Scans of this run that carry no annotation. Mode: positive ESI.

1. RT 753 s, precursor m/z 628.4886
175.028 126
195.967 150
210.988 122
313.276 116
321.139 122
494.524 137
522.502 116
560.502 999
560.587 118
561.508 390

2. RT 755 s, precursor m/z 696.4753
121.036 73
233.021 65
309.288 66
325.202 76
461.059 61
542.988 75
560.501 999
561.503 435
562.504 65
694.627 169

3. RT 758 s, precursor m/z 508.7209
134.050 117
176.110 99
186.932 99
226.964 101
249.245 110
283.333 99
348.251 112
350.194 119
506.716 245
508.720 999

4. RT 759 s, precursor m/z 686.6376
121.097 193
203.126 157
218.993 157
294.747 162
317.298 300
525.494 166
560.655 999
561.656 580
562.669 239
684.781 255

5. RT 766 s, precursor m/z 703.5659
91.909 103
184.069 999
281.242 84
335.207 116
351.119 84
451.856 91
461.474 96
700.594 99
701.615 96
703.556 99

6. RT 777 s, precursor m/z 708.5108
185.077 215
439.208 236
495.264 614
551.332 999
552.331 519
607.389 869
608.393 551
609.407 247
663.452 836
664.454 437

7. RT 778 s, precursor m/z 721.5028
186.081 125
341.314 131
552.336 225
575.492 131
577.521 215
605.557 198
666.482 235
685.431 999
686.432 178
719.495 141

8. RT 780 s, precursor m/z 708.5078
184.069 211
439.198 129
495.262 489
551.327 777
552.327 232
607.389 999
608.391 376
609.402 115
663.451 726
664.453 495

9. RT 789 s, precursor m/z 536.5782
83.079 143
264.263 614
265.269 147
280.262 139
282.277 165
283.292 136
284.294 134
297.296 139
371.157 141
536.577 999

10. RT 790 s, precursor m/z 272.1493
92.919 136
96.063 128
131.052 132
136.088 134
148.083 323
150.105 134
160.089 134
187.101 125
230.136 999
231.136 191

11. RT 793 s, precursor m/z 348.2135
148.083 617
166.094 329
189.110 234
191.087 273
206.137 999
207.146 195
230.139 257
231.122 190
232.123 185
248.146 579

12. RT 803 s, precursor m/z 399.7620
121.093 224
135.116 304
184.068 999
194.933 224
256.000 408
267.134 254
274.145 227
283.261 351
298.843 227
379.343 247

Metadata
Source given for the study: Homo sapiens
Mass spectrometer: maXis
Preparation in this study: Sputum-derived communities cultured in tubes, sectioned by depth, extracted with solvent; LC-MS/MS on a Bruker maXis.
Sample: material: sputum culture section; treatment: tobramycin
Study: 3D WinCF Tubes
Keywords: cystic fibrosis
